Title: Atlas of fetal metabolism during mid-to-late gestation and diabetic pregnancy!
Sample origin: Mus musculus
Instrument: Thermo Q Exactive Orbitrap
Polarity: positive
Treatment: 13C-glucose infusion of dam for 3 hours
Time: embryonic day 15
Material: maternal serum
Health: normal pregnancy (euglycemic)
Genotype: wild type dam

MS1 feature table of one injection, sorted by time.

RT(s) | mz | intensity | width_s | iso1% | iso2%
377 | 971.1438 | 1.3e5 | 35 | 66 | -
377 | 161.1300 | 1.3e5 | 25 | - | -
377 | 122.0452 | 1.2e5 | 25 | - | -
377 | 122.0671 | 1.1e5 | 22 | - | -
377 | 971.8129 | 1.0e5 | 22 | - | -
377 | 873.4303 | 9.4e4 | 22 | - | -
377 | 393.1677 | 9.4e4 | 32 | - | -
377 | 968.2504 | 9.0e4 | 48 | 133 | -
377 | 873.2285 | 8.1e4 | 41 | 84 | -
377 | 874.3333 | 6.7e4 | 22 | 130 | -
377 | 873.3282 | 6.6e4 | 44 | - | -
377 | 188.0347 | 5.4e4 | 19 | - | -
377 | 116.1434 | 3.7e4 | 25 | - | -
377 | 186.1484 | 2.5e4 | 144 | - | -
377 | 261.1201 | 2.5e4 | 45 | - | -
377 | 307.0640 | 2.4e4 | 16 | - | -
377 | 155.1064 | 2.2e4 | 32 | - | -
380 | 162.1660 | 3.7e5 | 22 | 8 | -
380 | 160.1555 | 3.2e5 | 22 | - | -
380 | 160.1857 | 2.7e5 | 22 | - | -
380 | 160.1275 | 2.2e5 | 19 | - | -
380 | 968.4731 | 1.5e5 | 48 | - | -
380 | 206.0443 | 1.2e5 | 38 | - | -
380 | 213.0631 | 7.5e4 | 19 | - | -
380 | 285.0822 | 7.1e4 | 22 | - | -
380 | 175.0452 | 6.7e4 | 19 | - | -
380 | 162.1238 | 6.6e4 | 25 | - | -
380 | 875.0334 | 5.9e4 | 41 | 107 | -
380 | 874.0286 | 5.3e4 | 35 | - | -
380 | 289.0459 | 4.9e4 | 19 | - | -
380 | 160.1443 | 4.5e4 | 25 | - | -
380 | 237.1075 | 3.2e4 | 28 | - | -
380 | 973.7022 | 3.1e4 | 19 | - | -
380 | 776.6444 | 2.4e4 | 29 | - | -
380 | 201.1593 | 1.7e4 | 22 | - | -
383 | 144.1016 | 2.3e5 | 25 | - | -
383 | 178.0706 | 1.3e5 | 22 | - | -
383 | 144.9819 | 1.3e5 | 32 | - | -
383 | 162.0832 | 1.2e5 | 28 | - | -
383 | 247.1281 | 1.2e5 | 19 | - | -
383 | 877.0363 | 9.0e4 | 26 | - | -
383 | 160.1046 | 8.3e4 | 25 | - | -
383 | 874.9329 | 6.7e4 | 32 | 88 | -
383 | 972.4816 | 6.3e4 | 57 | 44 | -
383 | 385.1276 | 6.1e4 | 19 | - | -
383 | 875.6331 | 6.0e4 | 41 | 78 | 71
383 | 146.9800 | 5.8e4 | 38 | - | -
383 | 160.1471 | 5.7e4 | 19 | - | -
383 | 386.1944 | 5.7e4 | 19 | - | -
383 | 176.1047 | 4.9e4 | 25 | - | -
383 | 974.2596 | 4.6e4 | 22 | - | -
383 | 973.3700 | 4.5e4 | 38 | - | -
383 | 150.0758 | 4.3e4 | 38 | - | -
383 | 260.0733 | 4.3e4 | 25 | - | -
383 | 102.0916 | 3.5e4 | 140 | - | -
383 | 112.0758 | 3.5e4 | 29 | - | -
383 | 169.1219 | 3.1e4 | 107 | - | -
383 | 104.0821 | 3.0e4 | 28 | - | -
383 | 97.9916 | 2.8e4 | 69 | - | -
383 | 205.0856 | 2.7e4 | 63 | - | -
383 | 973.8144 | 2.1e4 | 19 | 255 | -
387 | 163.0532 | 1.9e5 | 78 | - | -
387 | 162.1260 | 7.5e4 | 16 | - | -
387 | 276.1434 | 7.2e4 | 22 | - | -
387 | 175.0816 | 6.8e4 | 19 | - | -
387 | 139.0176 | 6.4e4 | 66 | - | -
387 | 162.0974 | 5.9e4 | 29 | - | -
387 | 147.0220 | 5.5e4 | 25 | - | -
387 | 212.9991 | 5.5e4 | 13 | - | -
387 | 871.8254 | 4.4e4 | 38 | - | -
387 | 190.1183 | 3.8e4 | 29 | - | -
387 | 286.1187 | 3.5e4 | 19 | - | -
387 | 104.0592 | 3.4e4 | 25 | - | -
387 | 276.1546 | 3.2e4 | 16 | - | -
387 | 296.2576 | 2.5e4 | 29 | - | -
387 | 90.0917 | 1.8e4 | 16 | - | -
387 | 141.1132 | 1.6e4 | 16 | - | -
390 | 315.1573 | 2.3e5 | 32 | 14 | -
390 | 192.1227 | 8.7e4 | 29 | - | -
390 | 972.2590 | 6.8e4 | 32 | - | -
390 | 877.1370 | 6.1e4 | 44 | - | -
390 | 123.0403 | 5.7e4 | 88 | - | -
390 | 402.1043 | 5.0e4 | 22 | - | -
390 | 164.0664 | 4.9e4 | 51 | - | -
390 | 299.0021 | 4.9e4 | 19 | - | -
390 | 212.1153 | 4.3e4 | 49 | - | -
390 | 877.4385 | 3.6e4 | 41 | - | -
390 | 974.0387 | 3.4e4 | 25 | - | -
390 | 102.0552 | 2.4e4 | 19 | - | -
390 | 382.1993 | 2.4e4 | 32 | - | -
390 | 156.1018 | 2.2e4 | 16 | - | -
390 | 266.1227 | 1.9e4 | 25 | - | -
390 | 440.2043 | 1.9e4 | 19 | - | -
393 | 292.0091 | 1.7e5 | 49 | - | -
393 | 297.0050 | 1.0e5 | 19 | - | -
393 | 337.0628 | 7.6e4 | 16 | - | -
393 | 876.2335 | 6.9e4 | 72 | - | -
393 | 875.2326 | 6.2e4 | 41 | - | -
393 | 342.2012 | 5.4e4 | 19 | - | -
393 | 274.1098 | 4.5e4 | 19 | - | -
393 | 333.0352 | 4.0e4 | 19 | - | -
393 | 874.5322 | 3.9e4 | 48 | - | -
393 | 419.1370 | 3.8e4 | 16 | - | -
393 | 301.0004 | 3.7e4 | 13 | - | -
393 | 221.0179 | 3.6e4 | 13 | - | -
393 | 460.0368 | 3.5e4 | 16 | - | -
393 | 250.0737 | 1.8e4 | 22 | - | -
396 | 262.1280 | 5.4e4 | 19 | - | -
396 | 247.0572 | 4.3e4 | 19 | - | -
396 | 212.0750 | 3.3e4 | 25 | - | -
396 | 248.9756 | 3.2e4 | 13 | - | -
396 | 332.0379 | 2.2e4 | 13 | - | -
399 | 148.0601 | 3.0e5 | 31 | - | -
399 | 185.0554 | 2.3e5 | 19 | - | -
399 | 361.1706 | 1.5e5 | 19 | - | -
399 | 262.1017 | 1.2e5 | 22 | - | -
399 | 191.0171 | 9.4e4 | 16 | - | -
399 | 133.0969 | 5.1e4 | 31 | - | -
399 | 257.0737 | 4.8e4 | 13 | - | -
399 | 232.0429 | 4.0e4 | 24 | - | -
399 | 104.0424 | 2.6e4 | 29 | - | -
402 | 413.0960 | 2.3e5 | 22 | 10 | -
402 | 199.0362 | 2.0e5 | 28 | - | -
402 | 186.0619 | 1.5e5 | 16 | - | -
402 | 168.0765 | 1.4e5 | 18 | - | -
402 | 389.1154 | 8.9e4 | 25 | - | -
402 | 334.9786 | 5.7e4 | 36 | - | -
402 | 220.0811 | 5.4e4 | 32 | - | -
402 | 351.1573 | 4.4e4 | 16 | - | -
402 | 334.1385 | 4.0e4 | 19 | - | -
402 | 263.1050 | 4.0e4 | 19 | - | -
402 | 238.0915 | 3.9e4 | 34 | - | -
402 | 127.0500 | 3.6e4 | 21 | - | -
402 | 244.1172 | 3.0e4 | 53 | - | -
402 | 170.0325 | 3.0e4 | 13 | - | -
402 | 240.0352 | 2.9e4 | 16 | - | -
406 | 102.1280 | 2.6e5 | 21 | - | -
406 | 176.1278 | 2.6e5 | 24 | - | -
406 | 210.0609 | 1.7e5 | 18 | - | -
406 | 76.0398 | 1.1e5 | 21 | - | -
406 | 256.1019 | 9.7e4 | 15 | - | -
406 | 248.1121 | 9.0e4 | 21 | - | -
406 | 327.9855 | 6.2e4 | 27 | - | -
406 | 313.9822 | 5.6e4 | 13 | - | -
406 | 383.2026 | 4.5e4 | 24 | - | -
406 | 212.1347 | 4.5e4 | 25 | - | -
406 | 225.0712 | 4.4e4 | 13 | - | -
406 | 119.0452 | 3.8e4 | 12 | - | -
406 | 190.0494 | 2.7e4 | 22 | - | -
406 | 191.1101 | 2.6e4 | 40 | - | -
409 | 189.1061 | 3.0e5 | 15 | - | -
409 | 176.0775 | 2.4e5 | 12 | - | -
409 | 212.1260 | 2.3e5 | 36 | - | -
409 | 116.0456 | 1.9e5 | 12 | - | -
409 | 165.0754 | 1.8e5 | 15 | - | -
409 | 122.0269 | 1.5e5 | 24 | - | -
409 | 367.1336 | 1.3e5 | 21 | - | -
409 | 146.0597 | 1.2e5 | 15 | - | -
409 | 228.1073 | 1.2e5 | 18 | - | -
409 | 301.0736 | 1.1e5 | 15 | - | -
409 | 192.0500 | 1.1e5 | 21 | - | -
409 | 261.1374 | 9.3e4 | 18 | - | -
409 | 219.0970 | 9.0e4 | 34 | - | -
409 | 264.1073 | 8.4e4 | 24 | - | -
409 | 147.0650 | 8.3e4 | 12 | - | -
409 | 181.0702 | 8.0e4 | 12 | - | -
409 | 287.1343 | 7.9e4 | 15 | - | -
409 | 212.1379 | 7.2e4 | 27 | - | -
409 | 210.0968 | 6.8e4 | 12 | - | -
409 | 226.1082 | 5.5e4 | 15 | - | -
409 | 196.0805 | 4.0e4 | 37 | - | -
409 | 933.7742 | 3.9e4 | 18 | - | -
412 | 205.0678 | 3.6e5 | 24 | - | -
412 | 310.1121 | 3.5e5 | 15 | - | -
412 | 258.1271 | 3.2e5 | 18 | 17 | -
412 | 162.0757 | 2.6e5 | 36 | 18 | -
412 | 338.0489 | 2.3e5 | 12 | - | -
412 | 212.0619 | 2.3e5 | 36 | - | -
412 | 120.0478 | 2.2e5 | 12 | - | -
412 | 707.0730 | 2.0e5 | 15 | - | -
412 | 285.1275 | 1.9e5 | 18 | - | -
412 | 212.1115 | 1.8e5 | 18 | - | -
412 | 183.0964 | 1.8e5 | 18 | - | -
412 | 340.0462 | 1.8e5 | 12 | - | -
412 | 212.0863 | 1.7e5 | 30 | - | -
412 | 212.1740 | 1.6e5 | 24 | - | -
412 | 223.0917 | 1.4e5 | 15 | - | -
412 | 302.1436 | 1.4e5 | 15 | - | -
412 | 721.0529 | 1.4e5 | 15 | - | -
412 | 224.0929 | 1.3e5 | 15 | - | -
412 | 278.1086 | 1.3e5 | 15 | - | -
412 | 166.0698 | 1.3e5 | 15 | - | -
412 | 127.0389 | 1.2e5 | 18 | - | -
412 | 256.1647 | 1.2e5 | 46 | - | -
412 | 124.0869 | 1.2e5 | 74 | - | -
412 | 336.0522 | 1.2e5 | 12 | - | -
412 | 197.0068 | 1.1e5 | 15 | - | -
412 | 193.0944 | 1.1e5 | 18 | - | -
412 | 446.0525 | 1.1e5 | 12 | - | -
412 | 444.0551 | 1.0e5 | 12 | - | -
412 | 85.0289 | 1.0e5 | 15 | - | -
412 | 235.0551 | 9.8e4 | 24 | - | -
412 | 79.2289 | 9.7e4 | 12 | - | -
412 | 179.0402 | 9.0e4 | 15 | - | -
412 | 202.0680 | 9.0e4 | 21 | - | -
412 | 79.0070 | 8.7e4 | 12 | - | -
412 | 669.1778 | 8.4e4 | 24 | 46 | -
412 | 169.0799 | 8.4e4 | 15 | - | -
412 | 285.0461 | 7.8e4 | 12 | - | -
412 | 79.4508 | 7.8e4 | 12 | - | -
412 | 350.1007 | 7.6e4 | 15 | - | -
412 | 203.0146 | 7.2e4 | 18 | - | -
412 | 292.1019 | 7.1e4 | 15 | - | -
412 | 258.1172 | 6.4e4 | 15 | - | -
412 | 212.0529 | 6.0e4 | 30 | - | -
412 | 211.0879 | 5.8e4 | 21 | - | -
412 | 342.0433 | 5.8e4 | 12 | - | -
412 | 501.0520 | 5.5e4 | 12 | - | -
412 | 216.0860 | 5.3e4 | 30 | - | -
412 | 228.1225 | 5.3e4 | 46 | - | -
412 | 229.1117 | 5.1e4 | 21 | - | -
412 | 185.1031 | 5.0e4 | 24 | - | -
412 | 313.1747 | 5.0e4 | 133 | - | -
412 | 135.0841 | 4.9e4 | 36 | - | -
412 | 306.0288 | 4.8e4 | 18 | - | -
412 | 282.9405 | 4.5e4 | 12 | - | -
412 | 336.9764 | 4.0e4 | 33 | - | -
412 | 246.1330 | 3.9e4 | 53 | - | -
412 | 188.0914 | 3.8e4 | 27 | - | -
412 | 168.0958 | 3.3e4 | 18 | - | -
412 | 193.1332 | 3.3e4 | 27 | - | -
414 | 120.0713 | 2.3e5 | 18 | - | -
414 | 120.0596 | 2.2e5 | 18 | - | -
414 | 239.1230 | 2.2e5 | 12 | - | -
414 | 179.0546 | 2.1e5 | 12 | - | -
414 | 274.0893 | 2.0e5 | 15 | - | -
414 | 307.0252 | 2.0e5 | 27 | - | -
414 | 332.0941 | 1.9e5 | 18 | - | -
414 | 120.0586 | 1.8e5 | 15 | - | -
414 | 234.0966 | 1.7e5 | 18 | - | -
414 | 303.1381 | 1.7e5 | 15 | - | -
414 | 213.0939 | 1.7e5 | 30 | - | -
414 | 339.0760 | 1.5e5 | 18 | - | -
414 | 235.0797 | 1.4e5 | 30 | - | -
414 | 429.1700 | 1.4e5 | 15 | - | -
414 | 215.0657 | 1.3e5 | 18 | - | -
414 | 235.0820 | 1.2e5 | 27 | - | -
414 | 235.1040 | 1.2e5 | 24 | - | -
414 | 310.1198 | 1.2e5 | 12 | - | -
414 | 234.9959 | 1.1e5 | 30 | - | -
414 | 404.1011 | 1.1e5 | 24 | - | -
414 | 311.1231 | 9.0e4 | 12 | - | -
414 | 499.0558 | 7.6e4 | 12 | - | -
414 | 102.0663 | 7.5e4 | 15 | - | -
414 | 160.0600 | 7.5e4 | 33 | - | -
414 | 277.0990 | 7.2e4 | 12 | - | -
414 | 151.0694 | 6.7e4 | 15 | - | -
414 | 174.0758 | 5.7e4 | 24 | - | -
414 | 320.0732 | 4.7e4 | 12 | - | -
414 | 233.0625 | 4.6e4 | 12 | - | -
414 | 175.0710 | 4.5e4 | 15 | - | -
414 | 174.0328 | 3.6e4 | 53 | - | -
414 | 142.0860 | 2.8e4 | 124 | - | -
417 | 212.0586 | 2.1e5 | 24 | - | -
417 | 306.1476 | 2.1e5 | 24 | - | -
417 | 308.1136 | 1.8e5 | 18 | - | -
417 | 208.0633 | 1.5e5 | 21 | - | -
417 | 236.0891 | 1.2e5 | 33 | - | -
417 | 161.0916 | 9.3e4 | 18 | - | -
417 | 247.1393 | 8.7e4 | 15 | - | -
417 | 189.0865 | 8.3e4 | 39 | - | -
417 | 217.0814 | 8.0e4 | 33 | - | -
417 | 144.0651 | 7.8e4 | 54 | - | -
417 | 330.0957 | 7.1e4 | 12 | - | -
417 | 411.0668 | 5.9e4 | 18 | - | -
417 | 292.1128 | 5.3e4 | 15 | - | -
417 | 177.0689 | 4.7e4 | 15 | - | -
417 | 252.1436 | 4.7e4 | 40 | - | -
417 | 168.0686 | 4.4e4 | 40 | - | -
420 | 174.0869 | 2.5e5 | 21 | - | -
420 | 133.0683 | 2.4e5 | 12 | - | -
420 | 212.1774 | 1.9e5 | 12 | - | -
420 | 176.0913 | 1.9e5 | 21 | - | -
420 | 120.0739 | 1.8e5 | 24 | - | -
420 | 358.1961 | 1.5e5 | 18 | - | -
420 | 222.0569 | 1.3e5 | 18 | - | -
420 | 235.0506 | 1.2e5 | 21 | - | -
420 | 235.1861 | 1.1e5 | 18 | - | -
420 | 218.1493 | 9.5e4 | 15 | - | -
420 | 290.1337 | 8.5e4 | 18 | - | -
420 | 294.1172 | 8.4e4 | 18 | - | -
420 | 392.1194 | 8.1e4 | 18 | - | -
420 | 332.9815 | 8.1e4 | 36 | - | -
420 | 407.0949 | 7.9e4 | 12 | - | -
420 | 735.2316 | 6.2e4 | 12 | - | -
420 | 102.0436 | 5.6e4 | 15 | - | -
420 | 491.1865 | 5.6e4 | 12 | - | -
420 | 231.1444 | 5.2e4 | 15 | - | -
420 | 342.1648 | 4.5e4 | 12 | - | -
420 | 314.1336 | 3.9e4 | 12 | - | -
423 | 405.0671 | 2.6e5 | 18 | - | -
423 | 502.1433 | 2.5e5 | 18 | - | -
423 | 120.0833 | 1.8e5 | 24 | - | -
423 | 250.0501 | 1.2e5 | 24 | - | -
423 | 212.1056 | 1.2e5 | 15 | - | -
423 | 132.0481 | 1.1e5 | 27 | - | -
423 | 263.0734 | 9.4e4 | 21 | - | -
423 | 407.0739 | 9.3e4 | 18 | - | -
423 | 120.0557 | 9.0e4 | 24 | - | -
423 | 120.0726 | 8.0e4 | 21 | - | -
423 | 235.0209 | 5.9e4 | 12 | - | -
426 | 244.0783 | 3.2e5 | 21 | - | -
426 | 156.0230 | 3.2e5 | 12 | - | -
426 | 318.1285 | 3.1e5 | 21 | 23 | -
426 | 132.0536 | 2.8e5 | 21 | - | -
426 | 92.0613 | 2.7e5 | 9 | - | -
426 | 397.1203 | 2.5e5 | 18 | - | -
426 | 389.1346 | 2.4e5 | 21 | 15 | -
426 | 120.0477 | 2.1e5 | 9 | - | -
426 | 494.1964 | 2.1e5 | 18 | - | -
426 | 156.0642 | 1.4e5 | 15 | - | -
426 | 390.1040 | 1.2e5 | 18 | - | -
426 | 132.0454 | 9.7e4 | 24 | - | -
426 | 225.0459 | 9.1e4 | 18 | - | -
426 | 487.1799 | 9.0e4 | 15 | - | -
426 | 207.0655 | 9.0e4 | 24 | - | -
426 | 156.0868 | 8.4e4 | 15 | - | -
426 | 324.1484 | 6.4e4 | 15 | - | -
426 | 396.1245 | 5.5e4 | 15 | - | -
426 | 112.0870 | 5.4e4 | 30 | - | -
426 | 106.0864 | 5.2e4 | 45 | - | -
426 | 367.1632 | 5.2e4 | 12 | - | -
429 | 206.0622 | 3.1e5 | 27 | - | -
429 | 343.1521 | 2.2e5 | 18 | - | -
429 | 132.0248 | 1.8e5 | 12 | - | -
429 | 86.0604 | 1.8e5 | 21 | - | -
429 | 304.1491 | 1.8e5 | 21 | - | -
429 | 290.0989 | 1.6e5 | 15 | - | -
429 | 208.0688 | 1.2e5 | 21 | - | -
429 | 250.0984 | 9.1e4 | 21 | - | -
429 | 82.0524 | 8.8e4 | 27 | - | -
429 | 248.0943 | 7.4e4 | 18 | - | -
429 | 386.1246 | 7.1e4 | 12 | - | -
429 | 394.1102 | 7.0e4 | 18 | - | -
432 | 156.0695 | 3.5e5 | 21 | - | -
432 | 156.0889 | 1.7e5 | 18 | - | -
432 | 90.0780 | 1.6e5 | 24 | - | -
432 | 156.0679 | 1.4e5 | 18 | - | -
432 | 283.0406 | 1.3e5 | 15 | - | -
432 | 114.0550 | 1.1e5 | 18 | - | -
432 | 314.1451 | 9.9e4 | 84 | - | -
432 | 233.1125 | 8.1e4 | 21 | - | -
432 | 392.1649 | 6.9e4 | 39 | - | -
432 | 156.0921 | 6.8e4 | 21 | - | -
432 | 312.1281 | 6.2e4 | 12 | - | -
436 | 156.0559 | 3.6e5 | 18 | - | -
436 | 315.1482 | 3.2e5 | 21 | - | -
436 | 132.0500 | 3.2e5 | 18 | - | -
436 | 151.0888 | 3.1e5 | 9 | - | -
436 | 273.1275 | 2.9e5 | 15 | - | -
436 | 276.1375 | 2.5e5 | 15 | - | -
436 | 156.0256 | 2.3e5 | 15 | - | -
436 | 132.0997 | 2.3e5 | 24 | - | -
436 | 458.1655 | 2.0e5 | 12 | - | -
436 | 90.0647 | 2.0e5 | 21 | - | -
436 | 523.0464 | 1.9e5 | 21 | - | -
436 | 398.0318 | 1.5e5 | 24 | - | -
436 | 968.6945 | 8.9e4 | 30 | - | -
436 | 164.0913 | 8.7e4 | 24 | - | -
436 | 329.0944 | 7.3e4 | 15 | - | -
436 | 317.1547 | 5.5e4 | 18 | - | -
436 | 90.0438 | 3.5e4 | 21 | - | -
439 | 84.0445 | 3.8e5 | 15 | - | -
439 | 590.1114 | 3.0e5 | 15 | - | -
439 | 715.1258 | 2.4e5 | 12 | 30 | 22
439 | 773.0751 | 2.3e5 | 21 | - | -
439 | 312.1380 | 2.0e5 | 21 | - | -
439 | 387.0340 | 1.8e5 | 12 | - | -
439 | 386.1447 | 1.5e5 | 39 | 31 | -
439 | 87.0790 | 1.4e5 | 18 | - | -
439 | 125.9847 | 1.3e5 | 15 | - | -
439 | 127.0205 | 1.2e5 | 9 | - | -
439 | 775.0698 | 1.1e5 | 9 | - | -
439 | 468.1074 | 1.1e5 | 15 | - | -
439 | 93.0554 | 6.5e4 | 12 | - | -
439 | 355.1087 | 5.9e4 | 18 | - | -
442 | 501.0640 | 2.8e5 | 18 | - | -
442 | 343.1631 | 2.4e5 | 21 | - | -
442 | 626.0785 | 2.0e5 | 15 | - | -
442 | 90.0582 | 1.0e5 | 21 | - | -
442 | 167.0481 | 8.8e4 | 21 | - | -
442 | 593.1203 | 6.4e4 | 24 | - | -
442 | 278.1448 | 6.2e4 | 18 | - | -
445 | 147.0649 | 3.3e5 | 21 | - | -
445 | 130.0333 | 2.6e5 | 21 | - | -
445 | 376.0498 | 2.4e5 | 21 | - | -
445 | 217.1288 | 1.6e5 | 21 | - | -
445 | 126.0373 | 1.5e5 | 21 | - | -
445 | 130.0540 | 1.2e5 | 24 | - | -
445 | 84.0424 | 5.7e4 | 18 | - | -
